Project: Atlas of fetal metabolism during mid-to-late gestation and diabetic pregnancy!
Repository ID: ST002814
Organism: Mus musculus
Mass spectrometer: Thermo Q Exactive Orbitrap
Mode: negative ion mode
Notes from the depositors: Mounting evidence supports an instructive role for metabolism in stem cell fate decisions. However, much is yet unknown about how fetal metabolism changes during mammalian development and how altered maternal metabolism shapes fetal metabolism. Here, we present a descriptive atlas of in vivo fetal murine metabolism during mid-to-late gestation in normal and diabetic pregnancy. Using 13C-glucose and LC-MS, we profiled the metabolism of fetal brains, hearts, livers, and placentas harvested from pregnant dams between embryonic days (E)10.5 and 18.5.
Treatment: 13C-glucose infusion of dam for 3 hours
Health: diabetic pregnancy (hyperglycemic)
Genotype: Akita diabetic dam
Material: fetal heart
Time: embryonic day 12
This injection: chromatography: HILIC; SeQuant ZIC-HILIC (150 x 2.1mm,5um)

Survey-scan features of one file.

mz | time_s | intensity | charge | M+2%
367.2333 | 690 | 1.5e4 | - | -
355.0961 | 690 | 1.4e4 | - | -
127.0132 | 690 | 1.4e4 | - | -
150.0003 | 690 | 8.4e3 | - | -
415.9899 | 690 | 8.3e3 | - | -
156.0033 | 693 | 8.1e4 | - | -
112.0136 | 693 | 1.6e4 | - | -
312.8478 | 693 | 1.5e4 | - | -
429.2330 | 693 | 1.5e4 | - | -
235.1802 | 693 | 1.1e4 | - | -
320.8487 | 693 | 8.7e3 | - | -
585.0442 | 697 | 9.3e4 | 1 | -
601.0064 | 697 | 7.5e4 | 1 | 19
582.0342 | 697 | 6.6e4 | 1 | -
417.2336 | 697 | 5.2e4 | 1 | -
173.0074 | 697 | 5.2e4 | - | -
622.9884 | 697 | 3.8e4 | 1 | -
584.0405 | 697 | 2.6e4 | - | -
235.0234 | 697 | 2.5e4 | - | -
607.0266 | 697 | 2.1e4 | - | -
289.0087 | 697 | 2.0e4 | - | -
604.0163 | 697 | 1.8e4 | - | -
187.1188 | 697 | 1.6e4 | - | -
402.9931 | 697 | 1.5e4 | - | -
218.0294 | 697 | 1.4e4 | - | -
256.8891 | 697 | 1.2e4 | - | -
629.0076 | 697 | 1.2e4 | - | -
644.9703 | 697 | 1.1e4 | - | -
94.9913 | 700 | 7.6e4 | - | -
166.0129 | 700 | 2.9e4 | - | -
232.9232 | 700 | 1.9e4 | - | -
355.2337 | 700 | 1.4e4 | - | -
159.1123 | 703 | 4.2e4 | - | -
184.9259 | 703 | 1.4e4 | - | -
354.8767 | 703 | 9.6e3 | - | -
183.0285 | 707 | 8.9e4 | - | -
185.0264 | 707 | 2.9e4 | - | -
377.9810 | 707 | 2.4e4 | - | -
199.1046 | 707 | 1.6e4 | - | -
288.8853 | 707 | 1.3e4 | - | -
279.0716 | 707 | 1.2e4 | - | -
521.9803 | 707 | 1.2e4 | - | -
145.0853 | 707 | 8.3e3 | - | -
222.9135 | 710 | 9.5e4 | - | -
182.9376 | 710 | 6.8e4 | - | -
310.8763 | 710 | 2.1e4 | - | -
238.8874 | 710 | 1.6e4 | - | -
253.0793 | 710 | 1.3e4 | - | -
189.9569 | 710 | 9.7e3 | - | -
290.0152 | 710 | 9.5e3 | - | -
127.0496 | 710 | 9.3e3 | - | -
228.9305 | 714 | 1.2e5 | - | -
94.9914 | 714 | 9.6e4 | - | -
262.9066 | 714 | 2.9e4 | - | -
305.9928 | 714 | 2.1e4 | - | -
116.9118 | 714 | 1.9e4 | - | -
312.9007 | 714 | 1.4e4 | - | -
140.9811 | 714 | 1.1e4 | - | -
327.9834 | 714 | 1.1e4 | - | -
139.9738 | 714 | 1.0e4 | - | -
179.0335 | 714 | 9.1e3 | - | -
206.9360 | 714 | 8.8e3 | - | -
182.9558 | 717 | 1.1e5 | - | -
328.8777 | 717 | 2.4e4 | - | -
165.9416 | 717 | 1.9e4 | - | -
485.1961 | 717 | 1.7e4 | - | -
141.9195 | 717 | 1.2e4 | - | -
415.9899 | 717 | 1.1e4 | - | -
258.8680 | 717 | 9.1e3 | - | -
200.9097 | 717 | 9.1e3 | - | -
150.9364 | 717 | 8.6e3 | - | -
350.8685 | 717 | 8.5e3 | - | -
168.9596 | 717 | 8.3e3 | - | -
294.9103 | 717 | 8.2e3 | - | -
323.1444 | 720 | 1.9e5 | 1 | -
272.8821 | 720 | 1.2e5 | - | -
118.9252 | 720 | 5.9e4 | - | -
345.1262 | 720 | 5.5e4 | - | -
138.9088 | 720 | 5.3e4 | - | -
196.9017 | 720 | 4.3e4 | - | -
244.8736 | 720 | 2.5e4 | - | -
367.1082 | 720 | 2.3e4 | - | -
116.9405 | 720 | 2.0e4 | - | -
306.8960 | 720 | 1.6e4 | - | -
172.8841 | 720 | 1.3e4 | - | -
236.8860 | 720 | 1.3e4 | - | -
240.0209 | 720 | 1.2e4 | - | -
194.8951 | 720 | 1.0e4 | - | -
352.8937 | 720 | 1.0e4 | - | -
350.8586 | 720 | 1.0e4 | - | -
327.9524 | 720 | 9.5e3 | - | -
346.8432 | 720 | 9.0e3 | - | -
234.9436 | 720 | 8.9e3 | - | -
376.8585 | 720 | 8.9e3 | - | -
195.9043 | 724 | 2.0e5 | 1 | -
114.9324 | 724 | 1.2e5 | - | -
192.9099 | 724 | 6.4e4 | - | -
178.9016 | 724 | 5.7e4 | - | -
156.9194 | 724 | 3.5e4 | - | -
328.0149 | 724 | 1.9e4 | - | -
290.8927 | 724 | 1.9e4 | - | -
334.8947 | 724 | 1.8e4 | - | -
241.0089 | 724 | 1.8e4 | - | -
196.8931 | 724 | 1.2e4 | - | -
212.8770 | 724 | 1.1e4 | - | -
176.8937 | 724 | 1.0e4 | - | -
421.1210 | 724 | 9.8e3 | - | -
284.8660 | 724 | 9.7e3 | - | -
274.8791 | 724 | 9.3e3 | - | -
112.9976 | 724 | 8.3e3 | - | -
182.9785 | 727 | 4.2e4 | - | -
144.9142 | 727 | 2.5e4 | - | -
116.9227 | 727 | 2.0e4 | - | -
134.8930 | 727 | 1.8e4 | - | -
116.9312 | 727 | 1.7e4 | - | -
216.8524 | 727 | 1.3e4 | - | -
184.9420 | 727 | 1.2e4 | - | -
184.9765 | 727 | 1.2e4 | - | -
145.9819 | 727 | 1.1e4 | - | -
116.9325 | 727 | 9.9e3 | - | -
103.9186 | 727 | 9.7e3 | - | -
246.9286 | 730 | 3.1e4 | - | -
273.8820 | 730 | 2.7e4 | - | -
116.9304 | 730 | 1.4e4 | - | -
360.8865 | 730 | 1.4e4 | - | -
305.9706 | 730 | 8.4e3 | - | -
182.9348 | 734 | 1.1e5 | - | -
94.9913 | 734 | 9.1e4 | - | -
182.9926 | 734 | 6.3e4 | - | -
184.9313 | 734 | 3.2e4 | - | -
320.8941 | 734 | 2.5e4 | - | -
116.9132 | 734 | 1.9e4 | - | -
194.8753 | 734 | 1.4e4 | - | -
72.0075 | 734 | 9.5e3 | - | -
194.9135 | 734 | 9.1e3 | - | -
99.9700 | 734 | 8.4e3 | - | -
210.0030 | 737 | 7.6e4 | - | -
112.0024 | 737 | 3.8e4 | - | -
183.9874 | 737 | 2.0e4 | - | -
99.9241 | 741 | 3.2e4 | - | -
316.8885 | 741 | 2.8e4 | - | -
182.9466 | 741 | 2.8e4 | - | -
185.0076 | 741 | 1.6e4 | - | -
160.9338 | 741 | 1.3e4 | - | -
386.9844 | 741 | 9.6e3 | - | -
351.0081 | 744 | 3.0e4 | - | -
327.0301 | 744 | 2.3e4 | - | -
263.0792 | 744 | 1.8e4 | - | -
269.0223 | 744 | 1.5e4 | - | -
372.9988 | 744 | 1.3e4 | - | -
337.1842 | 744 | 1.1e4 | - | -
466.9984 | 744 | 1.1e4 | - | -
100.0209 | 744 | 1.1e4 | - | -
278.9193 | 744 | 1.1e4 | - | -
99.0068 | 744 | 1.1e4 | - | -
393.0017 | 744 | 1.1e4 | - | -
179.0544 | 744 | 9.3e3 | - | -
349.0436 | 744 | 9.0e3 | - | -
265.0559 | 747 | 1.4e5 | 1 | -
229.0791 | 747 | 1.1e5 | - | -
198.9870 | 747 | 9.1e4 | - | -
115.9190 | 747 | 8.2e4 | - | -
291.0538 | 747 | 8.1e4 | - | -
251.0612 | 747 | 7.4e4 | - | -
319.0619 | 747 | 6.9e4 | - | -
285.0368 | 747 | 6.2e4 | - | -
245.0223 | 747 | 5.5e4 | - | -
203.0871 | 747 | 5.4e4 | - | -
287.0377 | 747 | 5.3e4 | - | -
269.0719 | 747 | 5.1e4 | - | -
334.1403 | 747 | 4.8e4 | - | -
223.0866 | 747 | 4.5e4 | - | -
357.0252 | 747 | 4.0e4 | - | -
188.9928 | 747 | 3.1e4 | - | -
170.0998 | 747 | 3.0e4 | - | -
419.1481 | 747 | 2.7e4 | - | -
241.0848 | 747 | 2.7e4 | - | -
234.0031 | 747 | 2.6e4 | - | -
413.1301 | 747 | 2.5e4 | - | -
353.1765 | 747 | 2.3e4 | - | -
374.1326 | 747 | 2.3e4 | - | -
309.0515 | 747 | 2.2e4 | - | -
243.0800 | 747 | 2.1e4 | - | -
347.1594 | 747 | 2.0e4 | - | -
201.0320 | 747 | 2.0e4 | - | -
100.9319 | 747 | 2.0e4 | - | -
331.1823 | 747 | 1.9e4 | - | -
267.0354 | 747 | 1.9e4 | - | -
351.1812 | 747 | 1.9e4 | - | -
433.1424 | 747 | 1.9e4 | - | -
182.9263 | 747 | 1.8e4 | - | -
476.1427 | 747 | 1.8e4 | - | -
170.0806 | 747 | 1.7e4 | - | -
391.0006 | 747 | 1.7e4 | - | -
440.1038 | 747 | 1.7e4 | - | -
345.0580 | 747 | 1.5e4 | - | -
307.0275 | 747 | 1.5e4 | - | -
453.1231 | 747 | 1.5e4 | - | -
361.1488 | 747 | 1.4e4 | - | -
371.1741 | 747 | 1.3e4 | - | -
285.0147 | 747 | 1.3e4 | - | -
199.0686 | 747 | 1.3e4 | - | -
397.1662 | 747 | 1.2e4 | - | -
206.0081 | 747 | 1.2e4 | - | -
417.1525 | 747 | 1.2e4 | - | -
164.0336 | 747 | 1.1e4 | - | -
455.1240 | 747 | 1.1e4 | - | -
303.0113 | 747 | 1.1e4 | - | -
385.0140 | 747 | 1.1e4 | - | -
349.0297 | 747 | 1.0e4 | - | -
306.9965 | 747 | 1.0e4 | - | -
94.9913 | 751 | 9.4e4 | - | -
219.0649 | 751 | 8.9e4 | - | -
182.9373 | 751 | 8.8e4 | - | -
184.9510 | 751 | 3.8e4 | - | -
356.1844 | 751 | 3.1e4 | - | -
381.2013 | 751 | 2.3e4 | - | -
230.0745 | 751 | 2.1e4 | - | -
139.0053 | 751 | 2.0e4 | - | -
238.9115 | 751 | 1.9e4 | - | -
187.9037 | 751 | 1.7e4 | - | -
269.0598 | 751 | 1.6e4 | - | -
281.0207 | 751 | 1.6e4 | - | -
389.0218 | 751 | 1.5e4 | - | -
146.0936 | 751 | 1.4e4 | - | -
145.0774 | 751 | 1.4e4 | - | -
289.0580 | 751 | 1.3e4 | - | -
245.0531 | 751 | 1.1e4 | - | -
397.0171 | 751 | 1.0e4 | - | -
488.9801 | 751 | 9.8e3 | - | -
187.0595 | 751 | 9.3e3 | - | -
281.0295 | 751 | 9.0e3 | - | -
342.0425 | 754 | 9.2e4 | - | -
302.0504 | 754 | 7.8e4 | - | -
258.9198 | 754 | 3.8e4 | - | -
364.0246 | 754 | 3.2e4 | - | -
252.0137 | 754 | 2.5e4 | - | -
293.1747 | 754 | 1.9e4 | - | -
301.0638 | 754 | 1.1e4 | - | -
233.0289 | 754 | 1.1e4 | - | -
329.0508 | 754 | 9.5e3 | - | -
341.0560 | 754 | 9.4e3 | - | -
386.1801 | 754 | 8.7e3 | - | -
159.5259 | 757 | 3.3e4 | - | -
306.1657 | 757 | 2.0e4 | - | -
116.0782 | 757 | 1.0e4 | - | -
237.9063 | 757 | 9.4e3 | - | -
298.9121 | 761 | 4.6e4 | - | -
260.9279 | 761 | 2.2e4 | - | -
163.9858 | 761 | 1.1e4 | - | -
221.1168 | 761 | 9.1e3 | - | -
138.9859 | 764 | 3.3e4 | - | -
242.9600 | 764 | 1.2e4 | - | -
336.8970 | 764 | 1.1e4 | - | -
257.9233 | 764 | 1.1e4 | - | -
244.1652 | 764 | 9.2e3 | - | -
198.9527 | 767 | 9.8e4 | - | -
220.9348 | 767 | 6.1e4 | - | -
164.9823 | 767 | 2.3e4 | - | -
160.9679 | 767 | 2.3e4 | - | -
104.9984 | 767 | 1.3e4 | - | -
137.9895 | 767 | 8.8e3 | - | -
94.9914 | 770 | 1.2e5 | - | -
182.9369 | 770 | 1.0e5 | - | -
276.9307 | 770 | 3.5e4 | - | -
184.9351 | 770 | 3.0e4 | - | -
197.9562 | 770 | 2.5e4 | - | -
199.9523 | 770 | 1.5e4 | - | -
111.0435 | 770 | 9.6e3 | - | -
341.1901 | 774 | 2.6e4 | - | -
126.0544 | 774 | 8.7e3 | - | -
112.9357 | 777 | 1.8e4 | - | -
182.9894 | 780 | 1.1e5 | - | -
257.0855 | 780 | 5.3e4 | - | -
271.0802 | 780 | 5.2e4 | - | -
184.9864 | 780 | 3.6e4 | - | -
225.0026 | 780 | 3.5e4 | - | -
225.9979 | 780 | 3.4e4 | - | -
211.0586 | 780 | 2.8e4 | - | -
182.0081 | 780 | 2.8e4 | - | -
173.1275 | 780 | 2.4e4 | - | -
173.0803 | 780 | 1.9e4 | - | -
173.1090 | 780 | 1.8e4 | - | -
373.0641 | 780 | 1.5e4 | - | -
337.0257 | 780 | 1.3e4 | - | -
521.3247 | 780 | 1.2e4 | - | -
365.1897 | 780 | 1.0e4 | - | -
400.9955 | 780 | 1.0e4 | - | -
313.0207 | 780 | 9.6e3 | - | -
179.0545 | 780 | 9.4e3 | - | -
273.0749 | 780 | 9.0e3 | - | -
417.0274 | 780 | 8.4e3 | - | -
131.0809 | 783 | 2.0e5 | 1 | -
235.0775 | 783 | 1.3e5 | 1 | -
369.1961 | 783 | 1.2e5 | 1 | -
279.0674 | 783 | 9.1e4 | 1 | -
384.1905 | 783 | 9.0e4 | 1 | -
301.0492 | 783 | 8.6e4 | - | -
293.0619 | 783 | 6.6e4 | - | -
178.0582 | 783 | 6.3e4 | - | -
347.2143 | 783 | 6.2e4 | - | -
229.0605 | 783 | 5.7e4 | - | -
362.1463 | 783 | 4.7e4 | - | -
182.9288 | 783 | 4.7e4 | - | -
391.1780 | 783 | 4.3e4 | - | -
174.1002 | 783 | 4.2e4 | - | -
295.0321 | 783 | 4.0e4 | - | -
315.0435 | 783 | 3.4e4 | - | -
213.0827 | 783 | 2.9e4 | - | -
156.0762 | 783 | 2.1e4 | - | -
253.0749 | 783 | 2.1e4 | - | -
295.0410 | 783 | 1.9e4 | - | -
384.1279 | 783 | 1.6e4 | - | -
385.0310 | 783 | 1.6e4 | - | -
319.0470 | 783 | 1.5e4 | - | -
475.1603 | 783 | 1.4e4 | - | -
377.0357 | 783 | 1.1e4 | - | -
407.0468 | 783 | 1.1e4 | - | -
455.0124 | 783 | 8.9e3 | - | -
199.1323 | 783 | 8.8e3 | - | -
251.0929 | 787 | 2.6e4 | - | -
335.0245 | 787 | 2.6e4 | - | -
341.0414 | 787 | 1.8e4 | - | -
406.1721 | 787 | 1.3e4 | - | -
251.0516 | 787 | 1.2e4 | - | -
407.0127 | 787 | 9.7e3 | - | -
124.0387 | 787 | 9.4e3 | - | -
149.0591 | 787 | 9.2e3 | - | -
260.1280 | 787 | 9.1e3 | - | -
166.0593 | 787 | 8.9e3 | - | -
209.0077 | 790 | 4.4e4 | - | -
124.0057 | 790 | 4.1e4 | - | -
317.0229 | 790 | 1.5e4 | - | -
196.9742 | 790 | 1.2e4 | - | -
123.9448 | 790 | 8.9e3 | - | -
99.0064 | 790 | 8.9e3 | - | -
317.8724 | 793 | 3.3e4 | - | -
275.9338 | 796 | 9.2e3 | - | -
153.0653 | 800 | 1.3e4 | - | -
184.9253 | 800 | 1.2e4 | - | -
234.1567 | 800 | 9.7e3 | - | -
182.9347 | 803 | 9.5e4 | - | -
184.9936 | 803 | 1.4e4 | - | -
184.9418 | 803 | 1.1e4 | - | -
282.9097 | 803 | 9.1e3 | - | -
94.9914 | 806 | 1.6e5 | - | -
182.9455 | 806 | 3.5e4 | - | -
219.9385 | 810 | 1.7e4 | - | -
297.9158 | 810 | 1.2e4 | - | -
299.9119 | 810 | 1.0e4 | - | -
330.0378 | 810 | 8.7e3 | - | -
182.9437 | 813 | 3.1e4 | - | -
209.1003 | 817 | 4.7e4 | - | -
249.0934 | 817 | 1.7e4 | - | -
360.8864 | 817 | 1.6e4 | - | -
194.9386 | 817 | 1.4e4 | - | -
293.0829 | 817 | 1.1e4 | - | -
339.1982 | 817 | 8.7e3 | - | -
184.9364 | 820 | 2.2e4 | - | -
200.9401 | 820 | 1.6e4 | - | -
315.0647 | 820 | 1.3e4 | - | -
184.9761 | 820 | 1.1e4 | - | -
166.0601 | 820 | 1.1e4 | - | -
350.8683 | 820 | 8.5e3 | - | -
180.9878 | 820 | 8.3e3 | - | -
241.9929 | 823 | 3.1e4 | - | -
145.9819 | 823 | 9.9e3 | - | -
251.0388 | 823 | 9.3e3 | - | -
184.9527 | 827 | 3.2e4 | - | -
184.9889 | 827 | 2.6e4 | - | -
166.0454 | 827 | 1.1e4 | - | -
150.0004 | 827 | 8.4e3 | - | -
94.9914 | 834 | 1.9e5 | - | -
240.8947 | 834 | 2.5e4 | - | -
493.9414 | 834 | 2.2e4 | - | -
402.8124 | 834 | 1.2e4 | - | -
167.9426 | 834 | 1.0e4 | - | -
282.8543 | 837 | 1.2e5 | - | -
118.9405 | 837 | 1.1e5 | - | -
182.9955 | 837 | 4.5e4 | - | -
322.8466 | 837 | 4.5e4 | - | -
471.9593 | 837 | 3.2e4 | - | -
280.8592 | 837 | 2.8e4 | - | -
358.8488 | 837 | 2.6e4 | - | -
358.8364 | 837 | 2.5e4 | - | -
388.8181 | 837 | 2.5e4 | - | -
378.8413 | 837 | 2.4e4 | - | -
300.8522 | 837 | 2.1e4 | - | -
316.8298 | 837 | 2.1e4 | - | -
380.8305 | 837 | 1.9e4 | - | -
276.8462 | 837 | 1.8e4 | - | -
184.9940 | 837 | 1.6e4 | - | -
294.8478 | 837 | 1.3e4 | - | -
340.8446 | 837 | 1.3e4 | - | -
138.9306 | 837 | 1.2e4 | - | -
166.0291 | 837 | 1.2e4 | - | -
278.8701 | 837 | 1.1e4 | - | -
471.8966 | 837 | 1.0e4 | - | -
360.8435 | 837 | 9.8e3 | - | -
400.8235 | 837 | 8.7e3 | - | -
